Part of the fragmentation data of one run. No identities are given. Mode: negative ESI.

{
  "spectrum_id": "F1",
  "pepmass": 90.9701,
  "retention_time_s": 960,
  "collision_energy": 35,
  "Mz": [50.002,59.966,66.087,68.944,74.990,90.970],
  "abundance": [1.6,1.1,0.8,0.7,10.4,100.0]
}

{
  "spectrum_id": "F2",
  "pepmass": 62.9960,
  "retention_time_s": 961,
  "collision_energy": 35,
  "Mz": [60.992,62.996],
  "abundance": [0.5,100.0]
}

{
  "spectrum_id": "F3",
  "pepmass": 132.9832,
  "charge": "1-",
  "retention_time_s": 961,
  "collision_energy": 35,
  "Mz": [65.013,74.993,91.029,93.000,106.040,132.983],
  "abundance": [0.7,8.0,0.8,1.8,0.5,100.0]
}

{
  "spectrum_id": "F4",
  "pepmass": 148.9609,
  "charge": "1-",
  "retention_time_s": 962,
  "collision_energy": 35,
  "Mz": [74.993,75.993,106.040,148.961],
  "abundance": [60.0,1.3,1.4,100.0]
}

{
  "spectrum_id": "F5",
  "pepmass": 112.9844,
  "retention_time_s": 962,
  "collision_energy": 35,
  "Mz": [68.995,112.985],
  "abundance": [100.0,4.2]
}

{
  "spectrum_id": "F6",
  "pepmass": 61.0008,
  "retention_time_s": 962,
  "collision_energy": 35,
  "Mz": [60.992],
  "abundance": [100.0]
}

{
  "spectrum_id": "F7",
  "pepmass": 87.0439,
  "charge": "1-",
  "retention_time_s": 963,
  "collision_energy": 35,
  "Mz": [56.638,58.764,63.750,66.366,66.392,66.776,75.351,78.867,82.276,87.044],
  "abundance": [3.8,4.6,4.4,4.3,4.0,3.9,4.6,4.2,3.7,100.0]
}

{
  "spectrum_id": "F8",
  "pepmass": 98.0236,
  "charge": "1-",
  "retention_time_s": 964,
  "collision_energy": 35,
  "Mz": [54.053,66.009,66.970,68.953,68.955,70.029,98.024],
  "abundance": [2.5,2.8,2.2,3.0,3.1,2.6,100.0]
}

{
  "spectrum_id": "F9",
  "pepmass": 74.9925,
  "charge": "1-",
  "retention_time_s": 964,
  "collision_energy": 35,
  "Mz": [74.993],
  "abundance": [100.0]
}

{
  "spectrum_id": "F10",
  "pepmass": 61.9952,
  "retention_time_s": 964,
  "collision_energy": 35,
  "Mz": [60.992,61.987,61.995],
  "abundance": [0.6,100.0,35.0]
}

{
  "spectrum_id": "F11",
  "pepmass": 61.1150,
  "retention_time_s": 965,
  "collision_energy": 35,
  "Mz": [60.992],
  "abundance": [100.0]
}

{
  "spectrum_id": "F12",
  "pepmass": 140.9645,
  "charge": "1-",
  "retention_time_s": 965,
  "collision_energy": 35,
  "Mz": [63.961,74.993],
  "abundance": [5.1,100.0]
}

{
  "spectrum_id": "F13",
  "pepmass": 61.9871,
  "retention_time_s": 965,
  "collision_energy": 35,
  "Mz": [60.992,61.987,61.995],
  "abundance": [0.6,100.0,36.6]
}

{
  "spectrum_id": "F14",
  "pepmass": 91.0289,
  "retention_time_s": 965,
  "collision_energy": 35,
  "Mz": [50.002,59.966,74.990,91.029],
  "abundance": [17.0,6.7,85.1,100.0]
}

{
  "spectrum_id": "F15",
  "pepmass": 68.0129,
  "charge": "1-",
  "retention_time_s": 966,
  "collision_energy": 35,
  "Mz": [50.002,65.997,68.013],
  "abundance": [33.9,2.4,100.0]
}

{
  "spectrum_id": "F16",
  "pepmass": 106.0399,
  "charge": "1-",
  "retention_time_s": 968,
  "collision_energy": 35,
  "Mz": [64.018,65.013,79.029,106.040],
  "abundance": [11.0,14.6,0.9,100.0]
}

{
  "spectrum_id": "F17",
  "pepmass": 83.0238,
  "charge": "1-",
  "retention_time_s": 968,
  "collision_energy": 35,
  "Mz": [65.013,65.997,83.024],
  "abundance": [1.0,0.6,100.0]
}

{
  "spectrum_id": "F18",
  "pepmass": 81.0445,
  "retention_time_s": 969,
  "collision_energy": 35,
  "Mz": [64.018,65.013,78.059,81.045],
  "abundance": [5.7,16.9,0.9,100.0]
}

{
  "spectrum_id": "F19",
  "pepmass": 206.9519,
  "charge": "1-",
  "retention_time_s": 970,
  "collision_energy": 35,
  "Mz": [74.993,132.983,188.941,206.952],
  "abundance": [0.9,7.3,0.7,100.0]
}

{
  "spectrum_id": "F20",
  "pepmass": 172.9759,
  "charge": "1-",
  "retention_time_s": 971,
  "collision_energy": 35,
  "Mz": [65.013,67.029,74.993,81.045,85.028,90.970,91.029,105.045,106.040,111.008,119.024,132.056,132.983,133.984,146.035,146.072,154.947,154.959,172.976],
  "abundance": [5.1,2.3,48.3,2.2,9.4,14.7,6.5,2.6,2.0,2.3,5.0,11.2,100.0,2.9,8.0,3.4,10.0,12.1,85.1]
}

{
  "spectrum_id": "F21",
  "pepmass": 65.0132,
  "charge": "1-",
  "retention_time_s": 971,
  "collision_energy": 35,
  "Mz": [64.005,64.969,65.013],
  "abundance": [2.3,1.0,100.0]
}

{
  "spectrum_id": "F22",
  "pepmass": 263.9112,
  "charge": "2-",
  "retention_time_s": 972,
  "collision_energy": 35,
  "Mz": [74.993,202.947,203.447,215.937,216.438,224.943,224.954,225.443,228.927,229.427,237.921,237.932,238.433,250.910,250.922,250.934,251.422,259.428,259.927,260.428,263.913,272.917],
  "abundance": [13.5,24.3,11.9,80.7,25.2,93.4,15.8,44.4,28.2,16.7,16.7,100.0,37.4,14.7,78.6,11.9,34.7,33.7,54.8,18.9,35.5,17.6]
}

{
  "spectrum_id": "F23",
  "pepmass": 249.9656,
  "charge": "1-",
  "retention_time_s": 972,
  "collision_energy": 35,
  "Mz": [62.956,66.027,74.993,121.134,179.043,179.994,199.077,223.931,223.954,224.942,231.956,236.922,237.931,249.966],
  "abundance": [2.7,2.8,10.2,3.2,3.2,3.2,3.2,5.0,8.6,4.2,7.7,10.2,3.0,100.0]
}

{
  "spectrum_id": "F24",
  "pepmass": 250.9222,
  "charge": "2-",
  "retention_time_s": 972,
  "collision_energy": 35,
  "Mz": [74.993,202.947,203.448,215.937,216.437,222.191,222.202,224.942,224.954,225.442,228.927,232.953,237.904,237.920,237.932,238.404,238.433,248.965,250.922,268.965,276.943,294.954],
  "abundance": [16.1,29.0,11.3,59.9,31.4,15.2,18.0,72.2,21.8,49.2,15.3,14.8,26.8,19.9,69.2,11.2,24.6,14.8,32.3,21.4,100.0,11.3]
}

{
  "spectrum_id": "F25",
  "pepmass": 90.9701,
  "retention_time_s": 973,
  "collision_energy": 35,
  "Mz": [50.002,59.966,74.990,90.970],
  "abundance": [1.9,1.3,10.1,100.0]
}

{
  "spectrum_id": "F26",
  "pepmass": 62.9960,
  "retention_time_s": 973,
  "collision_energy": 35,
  "Mz": [60.992,62.996],
  "abundance": [0.5,100.0]
}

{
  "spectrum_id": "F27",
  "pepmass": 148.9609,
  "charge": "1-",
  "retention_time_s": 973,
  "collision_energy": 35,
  "Mz": [74.993,75.993,106.040,148.961],
  "abundance": [60.0,1.7,1.3,100.0]
}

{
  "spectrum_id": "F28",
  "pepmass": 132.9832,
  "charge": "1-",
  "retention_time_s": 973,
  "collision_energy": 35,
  "Mz": [65.013,74.993,91.029,93.000,106.040,132.983],
  "abundance": [0.6,7.8,0.6,1.3,0.7,100.0]
}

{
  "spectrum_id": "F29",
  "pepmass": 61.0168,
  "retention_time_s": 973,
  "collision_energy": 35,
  "Mz": [60.992],
  "abundance": [100.0]
}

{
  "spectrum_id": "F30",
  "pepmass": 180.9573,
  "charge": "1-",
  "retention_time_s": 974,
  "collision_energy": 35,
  "Mz": [74.993,96.044,140.965,158.975,166.080],
  "abundance": [100.0,2.9,38.0,12.7,2.8]
}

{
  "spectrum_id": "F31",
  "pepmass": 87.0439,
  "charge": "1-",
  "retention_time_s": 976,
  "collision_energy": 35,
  "Mz": [54.250,57.099,60.669,82.806,85.524,87.044],
  "abundance": [2.6,2.8,3.1,2.8,2.7,100.0]
}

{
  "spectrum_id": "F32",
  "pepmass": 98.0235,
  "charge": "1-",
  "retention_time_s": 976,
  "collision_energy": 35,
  "Mz": [70.029,87.928,98.024],
  "abundance": [3.1,2.1,100.0]
}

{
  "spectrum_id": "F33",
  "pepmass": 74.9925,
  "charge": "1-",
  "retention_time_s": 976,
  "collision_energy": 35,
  "Mz": [74.993],
  "abundance": [100.0]
}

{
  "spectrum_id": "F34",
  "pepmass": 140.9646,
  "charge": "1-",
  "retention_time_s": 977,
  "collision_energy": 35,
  "Mz": [63.961,74.993,140.965],
  "abundance": [3.9,100.0,2.3]
}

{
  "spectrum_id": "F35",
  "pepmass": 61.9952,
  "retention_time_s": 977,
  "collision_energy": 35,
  "Mz": [61.987,61.995],
  "abundance": [100.0,35.8]
}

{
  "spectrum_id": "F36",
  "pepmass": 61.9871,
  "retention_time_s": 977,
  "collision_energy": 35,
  "Mz": [60.992,61.987,61.995],
  "abundance": [0.5,100.0,36.3]
}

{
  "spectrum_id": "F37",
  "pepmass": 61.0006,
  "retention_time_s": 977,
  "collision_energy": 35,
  "Mz": [60.992],
  "abundance": [100.0]
}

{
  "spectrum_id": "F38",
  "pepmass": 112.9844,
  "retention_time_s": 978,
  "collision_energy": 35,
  "Mz": [68.995,112.985],
  "abundance": [100.0,4.7]
}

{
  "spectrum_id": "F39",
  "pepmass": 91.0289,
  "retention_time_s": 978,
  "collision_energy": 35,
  "Mz": [50.002,55.043,59.966,74.990,81.927,82.072,91.029],
  "abundance": [19.5,4.7,7.7,79.9,5.0,4.7,100.0]
}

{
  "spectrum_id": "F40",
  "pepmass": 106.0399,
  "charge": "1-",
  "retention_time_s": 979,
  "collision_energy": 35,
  "Mz": [59.995,64.018,65.013,79.029,106.040],
  "abundance": [0.7,10.3,15.5,0.9,100.0]
}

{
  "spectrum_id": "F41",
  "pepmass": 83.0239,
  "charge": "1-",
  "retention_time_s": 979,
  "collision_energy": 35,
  "Mz": [65.013,83.024],
  "abundance": [1.6,100.0]
}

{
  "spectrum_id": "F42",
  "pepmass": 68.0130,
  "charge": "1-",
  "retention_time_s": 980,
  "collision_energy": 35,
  "Mz": [50.002,65.997,68.013],
  "abundance": [35.2,2.7,100.0]
}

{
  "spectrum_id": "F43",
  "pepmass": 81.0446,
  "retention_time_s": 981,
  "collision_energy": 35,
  "Mz": [56.975,57.891,64.018,65.013,65.949,81.045],
  "abundance": [0.9,0.8,5.8,17.2,0.8,100.0]
}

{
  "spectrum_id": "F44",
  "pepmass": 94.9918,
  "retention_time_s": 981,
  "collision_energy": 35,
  "Mz": [76.969,94.992],
  "abundance": [100.0,16.5]
}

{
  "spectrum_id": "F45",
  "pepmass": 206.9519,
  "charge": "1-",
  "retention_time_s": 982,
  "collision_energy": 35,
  "Mz": [74.993,132.983,188.941,206.952],
  "abundance": [0.8,6.7,0.5,100.0]
}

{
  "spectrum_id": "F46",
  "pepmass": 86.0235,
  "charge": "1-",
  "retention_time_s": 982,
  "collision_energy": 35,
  "Mz": [51.811,59.612,61.725,68.600,70.308,71.555,72.707,74.670,74.698,74.791,75.129,81.544,81.643,86.024],
  "abundance": [11.9,10.3,13.4,13.1,10.5,14.6,10.6,12.1,12.2,11.5,10.8,11.2,11.4,100.0]
}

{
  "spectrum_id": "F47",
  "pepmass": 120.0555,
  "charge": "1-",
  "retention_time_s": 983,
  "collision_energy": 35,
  "Mz": [59.079,61.987,65.013,65.920,69.010,79.029,82.105,93.033,94.992,95.941,120.056],
  "abundance": [1.6,3.1,3.5,1.6,1.7,3.2,1.9,2.4,6.3,1.6,100.0]
}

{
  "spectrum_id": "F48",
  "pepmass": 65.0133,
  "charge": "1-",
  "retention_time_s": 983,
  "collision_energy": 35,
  "Mz": [64.005,64.969,65.013],
  "abundance": [2.7,1.0,100.0]
}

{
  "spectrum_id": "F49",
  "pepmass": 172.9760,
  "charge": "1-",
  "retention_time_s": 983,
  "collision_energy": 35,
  "Mz": [74.993,85.028,90.970,91.029,132.056,132.983,133.984,146.035,146.071,154.947,154.959,172.976],
  "abundance": [50.3,5.5,14.2,3.0,7.9,100.0,3.1,5.8,2.1,10.9,13.3,88.3]
}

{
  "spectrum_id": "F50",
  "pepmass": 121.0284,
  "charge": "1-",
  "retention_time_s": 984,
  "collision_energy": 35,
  "Mz": [51.069,65.013,65.997,79.029,84.967,93.033,94.029,94.992,106.016,121.028],
  "abundance": [4.4,13.1,13.1,9.0,4.9,29.4,11.1,100.0,5.0,68.4]
}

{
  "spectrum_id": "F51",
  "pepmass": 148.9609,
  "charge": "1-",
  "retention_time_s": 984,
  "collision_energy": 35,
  "Mz": [74.993,75.993,106.040,148.961],
  "abundance": [58.1,1.7,1.5,100.0]
}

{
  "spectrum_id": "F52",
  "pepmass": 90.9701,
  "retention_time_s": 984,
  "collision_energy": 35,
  "Mz": [50.002,51.993,59.966,64.018,68.936,71.989,74.990,90.970],
  "abundance": [3.4,0.7,1.0,1.0,0.8,0.8,9.7,100.0]
}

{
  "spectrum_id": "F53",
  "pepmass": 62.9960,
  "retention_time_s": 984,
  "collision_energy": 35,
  "Mz": [62.996],
  "abundance": [100.0]
}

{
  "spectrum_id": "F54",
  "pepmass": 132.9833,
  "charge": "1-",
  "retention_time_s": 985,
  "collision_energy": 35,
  "Mz": [65.013,74.993,91.029,93.000,106.040,132.983],
  "abundance": [0.7,8.2,0.5,0.7,0.7,100.0]
}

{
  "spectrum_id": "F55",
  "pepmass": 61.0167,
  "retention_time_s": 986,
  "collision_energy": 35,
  "Mz": [60.992],
  "abundance": [100.0]
}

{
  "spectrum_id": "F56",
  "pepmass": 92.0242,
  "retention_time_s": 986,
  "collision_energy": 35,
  "Mz": [50.002,65.013,75.989,92.024],
  "abundance": [6.3,100.0,3.4,73.5]
}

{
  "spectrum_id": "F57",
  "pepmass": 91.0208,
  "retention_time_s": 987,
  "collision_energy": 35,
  "Mz": [50.002,59.966,64.018,74.990,86.992,91.021],
  "abundance": [24.8,4.7,7.7,100.0,5.2,17.4]
}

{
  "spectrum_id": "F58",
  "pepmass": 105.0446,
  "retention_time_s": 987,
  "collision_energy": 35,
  "Mz": [60.895,64.018,65.013,77.944,93.032,95.096,105.045],
  "abundance": [1.4,26.1,4.6,1.5,1.3,1.4,100.0]
}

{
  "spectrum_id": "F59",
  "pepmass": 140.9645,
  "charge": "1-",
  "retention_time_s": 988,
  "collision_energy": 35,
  "Mz": [63.961,74.993],
  "abundance": [4.3,100.0]
}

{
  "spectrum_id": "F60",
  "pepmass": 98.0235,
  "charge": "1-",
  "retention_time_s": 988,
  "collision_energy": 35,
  "Mz": [51.059,63.064,66.008,80.024,98.024],
  "abundance": [1.9,2.2,2.4,2.0,100.0]
}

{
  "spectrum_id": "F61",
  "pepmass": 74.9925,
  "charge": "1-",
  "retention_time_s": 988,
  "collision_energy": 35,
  "Mz": [74.993],
  "abundance": [100.0]
}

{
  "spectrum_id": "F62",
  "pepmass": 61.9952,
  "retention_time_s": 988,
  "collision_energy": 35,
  "Mz": [60.992,61.987,61.995],
  "abundance": [0.6,100.0,37.5]
}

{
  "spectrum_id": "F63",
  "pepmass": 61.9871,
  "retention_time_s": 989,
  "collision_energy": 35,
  "Mz": [60.992,61.987,61.995],
  "abundance": [0.6,100.0,34.6]
}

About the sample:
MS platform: Q Exactive
Material: standard mix of compounds in water
Method: HILIC negative mode DDA
Run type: standard
Sample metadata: chromatography: HILIC; SeQuant ZIC- pHILIC (150 x 2.1mm,5um); sample source: Standards
Dataset: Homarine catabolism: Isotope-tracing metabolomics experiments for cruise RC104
